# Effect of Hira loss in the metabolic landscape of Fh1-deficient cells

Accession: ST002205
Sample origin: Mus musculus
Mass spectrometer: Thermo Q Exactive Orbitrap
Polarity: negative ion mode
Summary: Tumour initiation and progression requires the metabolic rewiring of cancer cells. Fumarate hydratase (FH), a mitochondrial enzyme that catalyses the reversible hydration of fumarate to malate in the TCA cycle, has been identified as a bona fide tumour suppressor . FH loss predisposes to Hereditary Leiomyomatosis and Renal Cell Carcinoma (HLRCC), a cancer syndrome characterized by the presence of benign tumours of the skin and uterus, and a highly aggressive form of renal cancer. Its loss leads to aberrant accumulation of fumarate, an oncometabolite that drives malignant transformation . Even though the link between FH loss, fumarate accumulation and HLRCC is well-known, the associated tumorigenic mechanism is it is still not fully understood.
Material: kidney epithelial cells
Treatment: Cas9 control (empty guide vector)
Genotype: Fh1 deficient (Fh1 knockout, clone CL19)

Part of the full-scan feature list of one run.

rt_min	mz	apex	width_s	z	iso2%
12.60	149.097	1.0e5	278	-	-
12.62	194.901	2.5e5	59	-	-
12.64	454.977	2.1e5	7	-	-
12.64	500.974	1.2e5	19	-	-
12.64	358.948	9.3e4	9	-	-
12.64	264.743	7.7e4	179	-	-
12.65	356.990	7.9e5	10	1	-
12.65	87.009	3.5e5	8	-	-
12.65	373.101	3.4e5	8	-	-
12.65	118.999	1.0e5	14	-	-
12.65	149.009	9.7e4	16	-	-
12.65	219.187	8.3e4	10	-	-
12.67	98.967	1.6e5	92	-	-
12.67	82.030	8.8e4	55	-	-
12.69	440.133	2.9e5	8	1	-
12.69	154.975	8.3e4	9	-	-
12.71	219.563	3.6e5	10	2	-
12.73	282.963	2.1e5	9	-	-
12.73	125.900	1.3e5	9	-	-
12.73	127.040	8.3e4	82	-	-
12.75	527.958	2.5e5	26	1	-
12.75	603.967	1.7e5	23	-	-
12.75	284.912	8.9e4	7	-	-
12.75	325.001	8.8e4	7	-	-
12.77	129.033	2.7e5	56	-	-
12.77	742.070	1.2e5	11	-	-
12.77	219.165	9.0e4	56	-	-
12.77	166.976	8.6e4	11	-	-
12.79	303.084	2.4e5	8	-	-
12.79	401.051	1.8e5	8	-	-
12.79	99.056	8.4e4	88	-	-
12.81	103.999	5.3e5	118	-	-
12.83	92.022	1.3e5	264	-	-
12.83	125.900	1.2e5	19	-	-
12.83	625.949	8.8e4	18	-	-
12.85	96.977	1.0e5	23	-	-
12.85	108.046	6.8e4	38	-	-
12.87	87.009	3.4e5	28	-	-
12.89	305.069	2.4e5	21	2	-
12.91	611.146	3.7e5	19	1	-
12.91	129.033	2.7e5	15	-	-
12.91	200.987	1.7e5	45	-	-
12.91	263.476	9.5e4	20	-	-
12.91	282.099	6.8e4	49	-	-
12.93	138.971	6.4e5	6	-	-
12.95	107.934	1.4e5	271	-	-
12.95	198.899	7.0e4	47	-	-
12.97	333.992	1.6e5	10	-	-
12.97	334.001	1.3e5	8	-	-
12.97	296.870	7.6e4	18	-	-
12.97	120.013	6.9e4	7	-	-
12.99	218.013	3.5e5	8	-	-
12.99	80.965	2.9e5	19	-	-
12.99	289.068	2.6e5	8	-	-
12.99	387.035	2.0e5	9	-	-
12.99	343.068	1.7e5	40	-	-
12.99	402.012	1.6e5	21	-	-
12.99	258.006	7.8e4	6	-	-
12.99	387.046	7.4e4	6	-	-
12.99	355.983	7.4e4	7	-	-
12.99	148.992	6.8e4	7	-	-
13.00	314.881	3.6e5	21	-	-
13.00	352.891	1.1e5	38	-	-
13.00	186.965	1.1e5	9	-	-
13.00	140.967	8.7e4	8	-	-
13.00	228.922	8.5e4	10	-	-
13.00	271.058	7.5e4	7	-	-
13.02	88.988	7.6e5	17	-	-
13.02	252.925	1.5e5	19	-	-
13.04	588.077	2.8e5	8	1	-
13.04	394.847	2.0e5	40	-	-
13.04	234.914	1.1e5	21	-	-
13.04	192.023	1.0e5	36	-	-
13.04	255.913	6.6e4	34	-	-
13.06	243.018	9.6e4	8	-	-
13.08	183.083	6.7e4	110	-	-
13.10	314.871	1.3e5	33	-	-
13.10	275.089	1.1e5	7	-	-
13.10	236.975	1.0e5	28	-	-
13.12	236.894	1.8e5	23	-	-
13.12	332.882	1.2e5	33	-	-
13.12	292.915	1.0e5	14	-	-
13.12	294.863	9.4e4	17	-	-
13.12	256.901	8.6e4	21	-	-
13.14	196.886	6.6e5	21	-	-
13.14	176.917	5.3e5	9	-	-
13.14	153.067	4.0e5	13	-	-
13.14	272.915	3.6e5	21	-	-
13.14	744.086	2.1e5	8	1	-
13.14	268.740	1.7e5	296	-	-
13.14	97.960	1.5e5	17	-	-
13.14	350.892	1.3e5	27	-	-
13.14	175.937	1.2e5	22	-	-
13.14	334.871	1.1e5	14	-	-
13.14	219.165	1.0e5	137	-	-
13.14	118.942	9.5e4	8	-	-
13.14	234.959	8.8e4	15	-	-
13.14	79.956	6.7e4	36	-	-
13.16	371.539	5.0e5	8	2	-
13.16	133.052	2.2e5	337	-	-
13.16	216.919	1.5e5	10	-	-
13.16	308.049	1.4e5	8	-	-
13.16	216.910	1.4e5	8	-	-
13.16	125.900	1.2e5	16	-	-
13.16	353.005	1.0e5	6	-	-
13.16	135.057	7.8e4	20	-	-
13.18	195.927	5.2e5	9	-	-
13.18	314.896	1.6e5	10	-	-
13.18	98.964	1.6e5	15	-	-
13.20	176.927	5.2e5	9	-	-
13.20	270.926	1.7e5	50	-	-
13.20	266.901	1.3e5	8	-	-
13.22	261.073	7.6e5	8	1	-
13.22	197.886	9.5e4	19	-	-
13.24	85.029	5.0e5	117	-	-
13.24	252.915	3.6e5	34	-	-
13.26	247.058	3.8e5	8	1	-
13.26	229.047	1.2e5	8	-	-
13.26	352.959	1.1e5	7	-	-
13.28	244.998	1.4e5	9	-	-
13.28	330.893	1.0e5	27	-	-
13.33	98.956	4.7e5	16	-	-
13.33	348.903	1.8e5	94	-	-
13.33	125.900	1.0e5	7	-	-
13.33	228.922	8.3e4	35	-	-
13.35	219.186	7.8e4	12	-	-
13.35	219.166	7.4e4	11	-	-
13.37	282.954	5.3e5	37	-	-
13.39	454.840	8.0e4	70	-	-
13.41	414.847	1.1e5	40	-	-
13.41	434.865	9.1e4	71	-	-
13.43	293.046	1.1e5	8	-	-
13.45	184.977	7.0e4	9	-	-
13.47	394.847	2.1e5	37	-	-
13.47	290.968	1.0e5	9	-	-
13.49	234.969	7.0e4	35	-	-
13.51	292.924	7.3e5	50	-	-
13.51	249.171	1.6e5	500	-	-
13.51	125.900	1.0e5	13	-	-
13.53	604.072	1.3e5	11	-	-
13.53	352.891	1.1e5	48	-	-
13.57	442.018	1.4e5	22	-	-
13.59	175.025	1.1e5	25	-	-
13.61	219.171	1.9e5	7	-	-
13.61	354.839	1.5e5	40	-	-
13.61	93.019	8.7e4	166	-	-
13.63	334.880	6.2e5	49	-	-
13.63	236.903	4.2e5	80	-	-
13.63	483.966	1.4e5	25	1	-
13.63	125.900	1.1e5	8	-	-
13.63	282.963	8.9e4	44	-	-
13.65	256.911	8.6e4	77	-	-
13.65	95.025	6.6e4	74	-	-
13.67	252.019	9.0e4	33	-	-
13.69	363.126	1.0e5	63	-	-
13.71	189.004	1.1e5	15	-	-
13.73	184.986	7.3e5	81	1	-
13.73	263.041	3.3e5	12	-	-
13.73	80.917	2.0e5	81	-	-
13.73	532.843	6.7e4	41	-	-
13.74	136.992	5.7e5	181	-	-
13.74	125.900	9.1e4	11	-	-
13.74	195.992	8.9e4	42	-	-
13.78	356.862	7.7e4	43	-	-
13.80	236.984	1.8e5	75	-	-
13.80	255.913	1.1e5	76	-	-
13.80	110.976	6.7e4	58	-	-
13.82	172.993	1.2e5	184	-	-
13.84	525.994	6.7e4	67	-	-
13.88	197.895	5.7e5	85	-	-
13.88	462.068	2.8e5	9	-	-
13.88	202.943	1.6e5	46	-	-
13.88	116.983	1.5e5	46	-	-
13.90	230.530	4.5e5	9	2	-
13.90	520.067	1.3e5	8	-	-
13.90	125.900	1.0e5	15	-	-
13.90	444.070	9.4e4	7	-	-
13.90	205.036	9.0e4	42	-	-
13.90	542.048	8.0e4	8	-	-
13.90	161.009	7.2e4	16	-	-
13.92	210.540	5.6e5	8	-	-
13.92	211.042	6.6e4	6	-	-
13.94	87.009	3.9e5	49	-	-
13.96	194.901	2.4e5	75	-	-
13.96	198.899	8.3e4	54	-	-
13.98	178.885	6.1e5	83	-	-
13.98	129.033	3.0e5	103	-	-
13.98	173.009	2.7e5	27	-	-
14.00	98.967	1.5e5	7	-	-
14.02	392.858	1.3e5	39	-	-
14.02	204.034	1.0e5	12	-	-
14.02	168.991	8.1e4	46	-	-
14.04	248.024	1.8e5	14	-	-
14.04	204.939	7.9e4	39	-	-
14.04	229.954	7.4e4	40	-	-
14.06	125.900	9.6e4	13	-	-
14.08	198.894	1.6e5	83	-	-
14.13	289.010	9.5e4	6	-	-
14.13	144.759	9.0e4	9	-	-
14.13	102.038	6.7e4	32	-	-
14.15	601.010	7.7e4	9	-	-
14.17	73.029	4.4e5	87	-	-
14.17	481.978	1.1e5	44	-	-
14.17	179.885	6.6e4	50	-	-
14.23	314.962	1.2e5	69	-	-
14.25	198.955	9.5e4	263	-	-
14.27	315.880	1.0e5	28	-	-
14.29	314.881	9.1e5	73	-	-
14.29	87.009	3.5e5	23	-	-
14.29	350.862	1.1e5	92	-	-
14.29	296.870	1.1e5	64	-	-
14.29	272.924	8.6e4	53	-	-
14.31	332.891	1.1e5	70	-	-
14.31	155.002	7.2e4	43	-	-
14.33	374.848	1.6e5	69	-	-
14.43	125.900	9.0e4	22	-	-
14.45	273.884	1.9e5	97	-	-
14.45	430.828	7.5e4	15	-	-
14.47	352.850	3.3e5	50	-	-
14.47	274.881	6.9e4	16	-	-
14.49	276.870	8.4e4	51	-	-
14.49	236.921	7.0e4	8	-	-
14.50	226.030	4.1e5	8	2	-
14.50	275.873	2.4e5	51	-	-
14.50	107.050	9.1e4	278	-	-
14.50	219.187	8.7e4	15	-	-
14.50	350.901	6.6e4	34	-	-
14.52	453.068	3.1e5	9	1	-
14.52	265.149	2.4e5	178	-	-
14.52	118.918	1.3e5	134	-	-
14.52	353.850	8.1e4	29	-	-
14.54	100.040	1.4e5	290	-	-
14.54	78.956	6.7e4	32	-	-
14.58	80.965	3.0e5	109	-	-
14.58	178.894	8.8e4	85	-	-
14.60	176.896	1.1e5	37	-	-
14.62	87.009	3.4e5	20	-	-
14.62	192.912	2.9e5	126	-	-
14.62	336.888	1.2e5	102	-	-
14.62	176.944	7.4e4	98	-	-
14.64	365.067	1.0e5	8	-	-
14.66	80.917	3.5e5	36	-	-
14.66	319.064	1.0e5	13	-	-
14.66	438.083	7.8e4	34	-	-
14.68	265.058	1.2e5	15	-	-
14.68	252.019	8.7e4	40	-	-
14.70	351.051	1.9e5	8	-	-
14.72	225.008	9.3e4	9	-	-
14.72	219.186	7.9e4	46	-	-
14.72	259.083	7.8e4	40	-	-
14.74	103.999	4.6e5	135	-	-
14.74	196.903	2.1e5	126	-	-
14.74	282.099	1.1e5	118	-	-
14.74	126.056	7.0e4	170	-	-
14.76	195.906	8.3e5	126	-	-
14.76	428.017	8.2e4	53	-	-
14.76	521.985	6.6e4	57	-	-
14.78	358.902	5.0e5	13	-	-
14.80	102.986	3.4e5	11	-	-
14.80	146.976	7.0e4	8	-	-
14.82	209.010	2.0e5	12	-	-
14.86	159.030	1.5e5	281	-	-
14.86	125.900	9.7e4	29	-	-
14.88	338.989	2.7e5	89	-	-
14.88	194.902	1.8e5	36	-	-
14.89	80.917	3.5e5	18	-	-
14.89	196.910	7.4e4	112	-	-
14.91	272.884	7.4e5	116	-	-
14.91	219.187	8.3e4	36	-	-
14.93	372.972	7.3e4	9	-	-
14.95	155.002	1.0e5	33	-	-
14.95	88.004	8.4e4	96	-	-
15.01	195.087	9.8e4	15	-	-
15.03	111.009	5.4e5	56	-	-
15.03	131.083	4.6e5	14	-	-
15.03	391.041	8.4e4	14	-	-
15.03	125.900	7.2e4	19	-	-
15.03	156.078	6.7e4	16	-	-
15.05	143.916	1.2e5	155	-	-
15.05	293.064	1.1e5	16	-	-
15.05	171.020	7.5e4	22	-	-
15.07	87.009	3.7e5	52	-	-
15.07	271.082	1.7e5	15	-	-
15.07	235.954	1.6e5	14	-	-
15.07	193.024	1.5e5	115	-	-
15.07	461.161	9.4e4	173	-	-
15.07	203.057	8.2e4	125	-	-
15.07	149.010	6.9e4	178	-	-
15.09	137.036	1.3e5	284	-	-
15.09	189.041	1.2e5	132	-	-
15.11	191.011	6.8e4	74	-	-
15.13	210.992	8.4e4	13	-	-
15.15	111.009	6.0e5	7	-	-
15.15	191.011	6.8e4	15	-	-
15.17	114.933	1.9e5	9	-	-
15.21	129.092	9.3e5	61	-	-
15.23	140.036	1.4e5	331	-	-
15.25	236.911	7.2e4	85	-	-
15.27	80.917	4.7e5	25	-	-
15.28	117.929	1.7e5	129	-	-
15.28	254.921	1.1e5	88	-	-
15.30	129.033	2.9e5	41	-	-
15.30	331.902	1.2e5	89	-	-
15.30	140.011	9.5e4	167	-	-
15.32	313.891	1.3e5	89	-	-
15.32	372.859	9.5e4	68	-	-
15.34	192.023	7.0e5	116	-	-
15.34	390.951	1.4e5	64	-	-
15.34	152.987	8.6e4	28	-	-
15.36	196.976	7.3e5	12	-	-
15.36	408.880	1.6e5	92	-	-
15.36	175.947	1.2e5	121	-	-
15.36	235.914	1.1e5	83	-	-
15.38	125.900	8.7e4	18	-	-
15.40	142.051	1.8e5	418	-	-
15.42	312.892	8.4e5	101	-	-
15.42	390.869	1.7e5	95	1	-
15.42	254.982	1.3e5	9	-	-
15.42	426.891	1.1e5	56	-	-
15.42	286.014	1.0e5	143	-	-
15.42	314.889	6.7e4	81	-	-
15.44	78.919	4.1e5	68	-	-
15.44	294.994	1.1e5	108	-	-
15.46	332.899	6.6e4	40	-	-
15.48	348.913	2.6e5	89	-	-
15.50	330.902	7.1e5	102	-	-
15.50	253.924	1.6e5	91	-	-
15.50	294.881	1.2e5	88	-	-
15.50	270.935	9.2e4	81	-	-
15.50	114.934	8.4e4	65	-	-
15.50	125.900	7.8e4	13	-	-
15.50	311.169	7.0e4	68	-	-
15.52	238.911	6.9e4	54	-	-
15.54	95.976	7.1e4	115	-	-
15.56	172.026	1.3e5	130	-	-
15.58	87.009	3.9e5	35	-	-
15.60	141.003	1.4e5	172	-	-
15.60	219.165	8.4e4	21	-	-
15.60	83.014	8.1e4	280	-	-
15.60	310.957	7.2e4	37	-	-
15.62	252.885	6.3e5	101	-	-
15.62	129.033	3.0e5	42	-	-
15.62	312.973	2.0e5	97	-	-
15.62	411.091	7.1e4	55	-	-
15.64	80.917	4.8e5	18	-	-
15.64	229.072	1.7e5	137	-	-
15.64	325.185	6.6e4	109	-	-
15.68	111.009	6.2e5	28	-	-
15.71	254.883	6.9e5	101	-	-
15.71	156.949	8.3e4	171	-	-
15.71	201.041	7.7e4	144	-	-
15.73	80.917	5.2e5	7	-	-
15.73	78.959	4.4e5	26	-	-
15.73	155.002	1.1e5	72	-	-
15.73	191.011	7.4e4	49	-	-
15.77	78.919	4.9e5	21	-	-
15.77	195.051	1.1e5	123	-	-
15.77	172.001	9.9e4	184	-	-
15.79	330.862	1.7e5	101	-	-
15.79	253.884	7.7e4	81	-	-
15.79	239.093	7.6e4	131	-	-
15.79	412.075	7.5e4	55	-	-
15.81	111.009	5.4e5	15	1	-
15.81	215.057	3.3e5	132	-	-
15.81	332.860	2.0e5	84	-	-
15.81	240.088	1.0e5	132	-	-
15.83	184.062	3.5e5	116	-	-
15.83	255.882	8.3e4	89	-	-
15.85	76.970	2.4e5	36	-	-
15.87	310.130	7.1e4	61	-	-
15.87	211.062	6.9e4	77	-	-
15.89	125.900	7.5e4	22	-	-
15.91	80.965	2.8e5	109	-	-
15.91	296.115	9.2e4	109	-	-
15.91	225.077	7.9e4	120	-	-
15.91	120.046	6.7e4	72	-	-
15.97	78.919	4.3e5	8	-	-
15.99	80.917	4.9e5	15	-	-
16.01	111.009	5.0e5	5	-	-
16.01	73.029	4.2e5	197	-	-
16.03	121.030	8.5e5	55	-	-
16.03	243.088	1.3e5	129	-	-
16.03	260.874	9.0e4	13	-	-
16.07	219.187	8.3e4	47	-	-
16.09	140.072	8.1e5	116	-	-
16.11	129.092	8.8e5	14	-	-
16.11	80.917	4.6e5	5	-	-
16.11	75.009	3.7e5	258	-	-
16.11	173.046	2.9e5	136	-	-
16.11	154.088	8.7e4	281	-	-
16.12	78.919	4.3e5	9	-	-
16.12	90.971	1.7e5	243	-	-
16.12	98.967	1.6e5	159	-	-
16.14	125.900	8.0e4	19	-	-
16.16	87.009	3.8e5	38	-	-
16.16	101.024	3.5e5	108	-	-
16.16	141.075	7.1e4	65	-	-
16.18	158.926	2.3e5	13	-	-
16.18	201.077	1.4e5	127	-	-
16.18	126.905	6.8e4	211	-	-
